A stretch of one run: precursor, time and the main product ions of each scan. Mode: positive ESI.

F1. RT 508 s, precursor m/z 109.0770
**> 20 %** 109.0782
**≤ 5 %** 99.6941

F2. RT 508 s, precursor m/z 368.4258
**> 20 %** 368.4229,147.0658
**5–20 %** 129.0544,101.0608,353.2704,111.0421,206.8981,234.0308,268.2642,341.8777,366.3636
**≤ 5 %** 208.8973,241.1767,338.8909

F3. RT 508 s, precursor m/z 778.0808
**> 20 %** 693.9944,736.0323,778.0919
**5–20 %** 694.9998,651.3153,695.9909,430.1028,675.9948,337.1727,255.2080,337.9573,228.9133,610.0930,561.9626,301.9087,429.9230,431.0884,757.2774,457.3042,541.4544,296.7664,351.9249

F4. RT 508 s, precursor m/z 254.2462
**> 20 %** 254.2494,195.1384,97.1045
**5–20 %** 212.2364,229.9604,211.2126,143.9746

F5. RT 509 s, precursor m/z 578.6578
**> 20 %** 578.6586
**5–20 %** 326.3910,147.0499
**≤ 5 %** 468.1347,298.3533,486.2839,200.8635,520.7982,363.1776,299.3442,487.3321,404.0809,281.0497,298.9039,367.8831,498.7033

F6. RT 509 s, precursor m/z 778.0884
**> 20 %** 693.9933,736.0452
**5–20 %** 521.9644,695.0037,429.9637,737.0547,225.9357,735.9930,449.9450,620.4915,561.9664,306.9388,467.9688,711.9645,541.9689,344.1311,246.0349,285.0157,569.0266,418.6991,297.9278,353.2117

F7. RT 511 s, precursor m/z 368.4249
**> 20 %** 368.4250
**5–20 %** 147.0691,93.0553,129.0519,198.8679,217.9718,360.9417,327.0482,307.1236,313.2892,351.2394

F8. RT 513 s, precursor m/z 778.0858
**> 20 %** 693.9894,561.9579,694.9979
**5–20 %** 471.0427,173.0079,317.9385,688.8304,351.1799,320.2285,741.7820,604.9765,345.7664,648.1827,736.0871,295.9381,190.9019,736.2349,421.9729,737.0406,737.1631,679.4586,506.4070

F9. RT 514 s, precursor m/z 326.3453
**> 20 %** 326.3441,278.1277,261.8911
**5–20 %** 243.8851,297.2579,220.8856,235.9448,308.2668,310.1052,148.0836,238.8797
**≤ 5 %** 261.8553

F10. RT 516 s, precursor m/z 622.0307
**> 20 %** 622.0276
**5–20 %** 228.9067,217.8879
**≤ 5 %** 311.9383,269.9410,287.9442,540.0107,603.3344,118.1116,245.9365,393.9842,249.9265,284.8348,421.3340,243.2874,619.4514,349.9640,246.9233,351.9662,413.9906,498.9689,414.0274

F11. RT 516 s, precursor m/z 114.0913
**> 20 %** 114.0919,113.0699

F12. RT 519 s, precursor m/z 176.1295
**> 20 %** 176.1321,140.1096,113.0598
**5–20 %** 158.1213,108.0815

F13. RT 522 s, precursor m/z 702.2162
**> 20 %** 355.0678,371.1027,429.0916,445.1145,281.0525,207.0302,341.0203,299.0575,447.1193,372.0959,223.0639,359.0268,342.0226,322.0768,373.0919
**5–20 %** 446.1147,430.0870,267.0002,357.0684,285.0111,287.0056,297.0862

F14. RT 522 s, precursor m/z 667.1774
**> 20 %** 429.0889,359.0250,430.0962,355.0819,341.0175,281.0535
**5–20 %** 400.9802,360.0333,467.3992,402.1122,394.9738,179.0541,224.2008,239.0977,328.9806,499.3489,301.0756,391.3062,431.0808,647.0125,624.5396,285.0069

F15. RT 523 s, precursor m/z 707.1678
**> 20 %** 707.1689,373.0996,283.0474
**5–20 %** 579.9752,447.1358,372.0996,297.0873,372.8143,447.1118,371.0069,446.1157,266.0234,450.1180,622.0518,448.1163,273.0715,242.8539,255.2036,401.2722,298.0886,352.9952,356.0778

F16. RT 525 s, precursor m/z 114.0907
**> 20 %** 114.0920
**5–20 %** 84.0662

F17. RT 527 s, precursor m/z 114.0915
**> 20 %** 114.0883,114.0348,113.0677
**5–20 %** 114.0540

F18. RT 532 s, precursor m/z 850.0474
**> 20 %** 808.0008,850.0471,808.9996
**5–20 %** 675.9869,543.9626,656.9688,411.9370,440.9908
**≤ 5 %** 155.0231,360.9508,480.0125,480.6888,324.0608,455.3087,677.9963,559.5148,371.1045,215.9695,347.9901,320.9351,583.9656,451.9606

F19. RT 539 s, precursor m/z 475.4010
**> 20 %** 79.0585,210.9940,343.9428,273.1834,262.8292,226.1067,371.2359,441.4541,339.1462
**5–20 %** 176.0400

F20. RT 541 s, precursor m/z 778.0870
**> 20 %** 693.9919,736.0449,778.0823
**5–20 %** 561.9781,470.3308,700.4592,461.3160,257.9826,328.3222,287.0089,317.9451,227.0006,232.0689,328.9164,184.1432,349.9857,266.9934,368.1593,225.9285,318.7731,355.0612,446.1336

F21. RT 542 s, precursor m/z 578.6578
**> 20 %** 578.6619
**5–20 %** 324.2979,280.2606,298.3581,228.1163,323.3061,235.2440,130.0617,297.2650
**≤ 5 %** 398.9361,297.2278,310.3079,236.1122,326.3789,190.8978,324.3649,494.2968,564.4719,451.3834,491.7549,319.0745,562.3767

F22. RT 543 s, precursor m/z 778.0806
**> 20 %** 693.9973,736.0380,778.0773,432.0914,356.0754,694.2496,269.0054,541.9783,694.1002,429.9521,223.0634
**5–20 %** 228.9125,239.9854,371.1030,775.4194,496.0020,543.9911,446.0660,713.0937,225.9281,701.5589,300.0636

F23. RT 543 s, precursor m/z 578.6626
**> 20 %** 578.6612
**5–20 %** 282.2727,299.3477,471.7133
**≤ 5 %** 263.9510,281.2908,298.3495,381.7843,352.1423,324.3018,423.1610,576.0838,409.2459,418.0380

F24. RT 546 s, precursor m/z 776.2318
**> 20 %** 371.1033,355.0718,445.1186,281.0493,372.1027,299.0611,693.9926,297.0830,429.0882,341.0150
**5–20 %** 446.1228,776.2258,503.1114,342.0179,356.0721,447.1198,373.1049,357.0673,519.1384,223.0639,285.0128,736.0433

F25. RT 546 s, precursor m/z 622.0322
**> 20 %** 622.0283
**5–20 %** 540.0173,415.9787,309.9528,271.9412,332.9402,503.9764,477.9692,314.2753,483.0647,277.0687,478.0064
**≤ 5 %** 311.9554,177.0124,577.5439,268.9911,374.0241,520.0019,229.9272,564.6384,199.1671,456.9980

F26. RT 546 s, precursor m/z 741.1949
**> 20 %** 299.0624,281.0489,505.1119,503.1056,430.0878,429.0886,341.0213,355.0694,504.1083,239.0952,301.0565,359.0282,225.0418,221.0833,300.0587,267.0016
**5–20 %** 282.0566,360.0273,207.0269,415.0490,344.9736,460.9459

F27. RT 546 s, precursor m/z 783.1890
**> 20 %** 781.1888,783.1889
**5–20 %** 357.0706,449.1121,695.9900,346.9799,417.0395,373.0992,299.0590,343.0104,177.1610
**≤ 5 %** 210.0065,356.0665,420.0349,297.0917,723.4597,779.2343,374.0977,639.9555,781.3159,447.1115,359.0623

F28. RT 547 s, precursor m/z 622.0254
**> 20 %** 622.0312
**5–20 %** 540.0036,565.6409,351.9557,456.9882,227.9310,475.9895,496.0076,232.9801,274.9286,249.9293,413.9839,176.0783,353.9645,289.9361,270.9237,506.7799,245.9324,206.9669,230.9259,269.9317,285.9519

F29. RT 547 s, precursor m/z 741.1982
**> 20 %** 281.0517,503.1011,355.0738,429.0895,299.0600,504.1240,475.0098,341.0185,389.7476,415.0276,741.1948
**5–20 %** 320.3307,195.0787,302.0704,431.0919,222.0864,165.0754,308.0291,359.0061,211.0809,373.0780,226.0336

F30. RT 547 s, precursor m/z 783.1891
**> 20 %** 781.1873,783.1789
**5–20 %** 355.0724,253.9711,610.5297,341.0390,548.9732,107.9690,284.0408,484.3884,448.1065,402.1268,655.3209,591.2949,781.5948,269.0027,396.2378,209.0376,760.7809,501.3481,451.3659,498.7701

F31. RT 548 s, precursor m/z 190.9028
**> 20 %** 121.0771,172.9529,163.0834

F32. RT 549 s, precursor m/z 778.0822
**> 20 %** 694.0018,371.0985,355.0683,778.0871,736.0529,372.1046,357.0706
**5–20 %** 446.1198,445.1202,266.9971,341.0226,449.9573,281.0455,695.0012,359.0256,695.9897,167.0583,503.1082,226.0719,775.5898,429.0787,505.1356

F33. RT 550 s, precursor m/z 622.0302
**> 20 %** 622.0278
**5–20 %** 393.9742,269.9487,618.4993,620.3929,287.9476,398.9449,289.9296,382.7960,353.1250,227.9222,241.0375,560.5530
**≤ 5 %** 214.0865,565.6367,309.9471,247.0513,245.9463,566.6445,226.9193,251.0515,435.0168

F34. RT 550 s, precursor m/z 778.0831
**> 20 %** 693.9902,778.0921,736.0392
**5–20 %** 371.1033,521.1307,429.0895,360.0397,355.0673,341.0678,321.8406,235.1311,695.0042,297.9251,372.1089,446.1094,223.0689,262.1052,356.0946,445.1224,389.1156,283.0646,299.0666

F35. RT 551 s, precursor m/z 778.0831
**> 20 %** 693.9882,561.9644,371.0991,778.0874,736.0374,355.0729,447.1177,299.0636,147.0878,297.9367,302.9305,213.1091,223.0644,402.9528
**5–20 %** 266.9920,234.9588,429.0742,442.1737,359.0201,169.0604,228.9074,372.1011

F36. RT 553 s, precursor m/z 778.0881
**> 20 %** 693.9858,297.9323,736.0423,694.9861,297.0809,355.0663,778.0905,223.0633
**5–20 %** 297.1080,333.1728,281.0505,356.0744,371.1161,470.3273,288.0633,495.8957,542.9672,478.3100,505.2643,225.0564,285.0242,139.0770

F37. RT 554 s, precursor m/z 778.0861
**> 20 %** 693.9877,736.0314,778.0846
**5–20 %** 371.1104,223.0607,737.0357,371.0974,694.9998,371.1747,429.0728,612.0122,341.0138,693.9139,431.0376,106.0289,445.1217,361.0454,306.3087,299.0590,212.9625,341.0449,446.1291

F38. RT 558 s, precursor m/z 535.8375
**> 20 %** 282.2837,318.7924,489.8084,471.7992,299.3017,363.7862,273.7981,453.8057,379.7881,487.8344,281.2977,283.2813,512.8283,409.7837
**5–20 %** 381.7987,471.8550,227.8016,318.9082,380.7842,477.2988,494.8301,298.2523

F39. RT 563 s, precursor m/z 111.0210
**> 20 %** 111.0193,109.1154

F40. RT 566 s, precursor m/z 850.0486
**> 20 %** 808.0078
**5–20 %** 850.0428,233.1711,356.0713,554.0037,498.2351,247.9263,675.9921,419.9891,469.3703,719.8597,833.0516,320.2377,297.9247,809.0569,551.3300,267.0005,813.0480,299.9219,848.4564
**≤ 5 %** 500.9969,248.0442

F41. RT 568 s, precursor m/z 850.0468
**> 20 %** 807.9994,850.0502,809.0093
**5–20 %** 675.9950,299.9255,339.9353,635.9513,248.9166,298.0768,686.4675,808.1072,848.2643,451.9442,460.9991,297.9412,689.5444,391.9332,608.3930,691.6127,328.9835,367.2606,411.9371

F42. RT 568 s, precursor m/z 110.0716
**> 20 %** 110.0685,88.0021
**5–20 %** 102.0355

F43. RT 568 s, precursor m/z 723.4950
**> 20 %** 663.4592,685.4382,495.2663,607.3885,551.3280,664.4551,439.2027,383.1424,665.4677,259.2350,327.0775,646.1575
**5–20 %** 369.9908,258.1328,379.8697,680.8957,681.8643,166.0110,178.9432,608.4062,307.1080,251.0480

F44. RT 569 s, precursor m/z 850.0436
**> 20 %** 808.0056,850.0480,373.1000,355.0757,371.1020
**5–20 %** 281.0571,809.0125,543.9563,676.9820,338.9438,268.0101,675.9817,211.0904,207.0341,847.9946,288.0006,320.9216,237.9748,427.1191,282.9747,477.1976,270.0023

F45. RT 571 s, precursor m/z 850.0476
**> 20 %** 355.0724,371.1030,281.0531,807.9946,299.0647,223.0640,850.0410,341.0209,285.0091,445.1179,373.1031,282.0477,357.0705,266.9990,809.0116,429.0841,372.1003
**5–20 %** 356.0629,430.0966,360.0304,359.0298,446.1302

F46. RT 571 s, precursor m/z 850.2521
**> 20 %** 371.1013,355.0706,445.1205,807.9981,281.0519,850.2486,429.0866,341.0175,299.0616,359.0269,356.0723,267.0030,223.0634
**5–20 %** 372.1013,446.1223,282.0507,357.0665,373.0890,816.2026,300.0623,447.1198,430.0895

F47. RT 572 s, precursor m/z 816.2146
**> 20 %** 355.0674,356.0723,266.9977,357.0670,299.0604,281.0540
**5–20 %** 503.1117,577.1314,239.0939,300.0682,401.0143,221.0850,299.1162,148.0446,286.1476,578.1367,360.0362,223.0752,430.1038,613.8089,429.0830,262.1129

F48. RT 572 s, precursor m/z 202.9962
**> 20 %** 156.0975,132.0856,162.9646,179.9845,116.9486,184.1027,137.9856,107.9582,156.9693,160.9465,135.9875,186.1018,143.9714,161.9670,178.9617,188.9569,202.9953

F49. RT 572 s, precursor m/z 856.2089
**> 20 %** 371.0992,357.0672,853.2504,445.1218,372.1047,447.1239,281.0493,374.0901,356.0719,448.1212,341.0202,373.0955,223.0691,355.0725,375.0854
**5–20 %** 854.2332,448.0656,652.7977,521.1953,815.1016,209.0322,286.0075

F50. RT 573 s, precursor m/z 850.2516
**> 20 %** 355.0713,371.1012,807.9982,281.0516,266.9998,341.0178,445.1186,223.0635,372.0995,357.0642,850.2496,519.1343
**5–20 %** 429.0875,373.0960,815.2194,446.1170,225.0415,809.0074,300.0597,356.0756,578.1517,299.0563

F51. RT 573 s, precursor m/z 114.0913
**> 20 %** 114.0926
**5–20 %** 96.0845

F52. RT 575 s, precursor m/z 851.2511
**> 20 %** 808.0027,371.1009,355.0771,808.9905,445.1194,675.9771,372.1045,281.0583
**5–20 %** 503.1036,256.9754,341.0169,283.0282,577.1282,207.0378,373.1142,167.0535,268.0034,356.0727,655.9225,851.2464,430.0896,810.0053

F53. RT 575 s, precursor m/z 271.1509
**> 20 %** 271.1491
**5–20 %** 190.8986,254.0731,201.0147

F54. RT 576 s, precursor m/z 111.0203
**> 20 %** 90.0120,78.9983

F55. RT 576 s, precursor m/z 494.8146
**> 20 %** 318.7926,489.8082,408.7817,453.8102,471.8022,475.4015,465.8068,472.7981,309.1104,274.7979,342.9905,246.8076,218.8680
**5–20 %** 83.0179,381.8021,473.7976,361.7933,278.2107,490.8206,368.9605,476.2902,336.7960

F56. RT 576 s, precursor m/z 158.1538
**> 20 %** 158.1539,116.9768
**≤ 5 %** 102.5848

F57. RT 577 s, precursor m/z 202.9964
**> 20 %** 178.9620,161.9697,174.1195,146.9909,142.0887,161.0862,179.9680,159.0004,163.9626,162.9410,179.9803,114.9573
**5–20 %** 133.9720,157.9852,176.9247

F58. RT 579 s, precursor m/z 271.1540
**> 20 %** 271.1549
**5–20 %** 218.9236,158.9882

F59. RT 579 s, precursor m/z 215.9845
**> 20 %** 133.9320,174.9581,176.9528
**5–20 %** 135.9296,178.9861,209.9000
**≤ 5 %** 140.1118

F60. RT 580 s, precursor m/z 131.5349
**> 20 %** 111.0203,124.9647,120.0242,112.0184
**5–20 %** 121.9784

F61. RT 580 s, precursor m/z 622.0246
**> 20 %** 622.0240
**5–20 %** 267.9419,564.6646,475.9907,131.0910,332.9576,382.7534,383.3228,540.0145,402.1452,493.2857,248.0036,287.9444,496.4778,80.9455,513.2454,620.5203,271.0229,393.9680,413.9958,469.3631,502.9019

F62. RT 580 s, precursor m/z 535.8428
**> 20 %** 282.2834,408.7897,363.7918,471.7940,274.8028,318.7882,489.8059,280.8722,426.7997,319.7953,273.7967,490.7760,336.8117,381.8134,272.8008,284.2837,472.8083,512.9578
**5–20 %** 299.3029,347.1121,262.8603,305.8833

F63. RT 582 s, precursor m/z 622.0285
**> 20 %** 622.0297
**5–20 %** 455.9788,559.8641,175.0984,252.2475,85.1001,393.9607,394.9653,537.2755,176.9637,195.8933,338.7999,178.9937,329.9489,354.9347,596.9266,246.1358,409.7875,434.9670,620.4595,183.2088,227.9283

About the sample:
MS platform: maXis
Study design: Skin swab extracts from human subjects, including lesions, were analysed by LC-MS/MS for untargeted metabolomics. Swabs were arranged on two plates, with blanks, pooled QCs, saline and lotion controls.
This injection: run type: blank
Title: skin swabs
Keywords: skin swabs, lesions
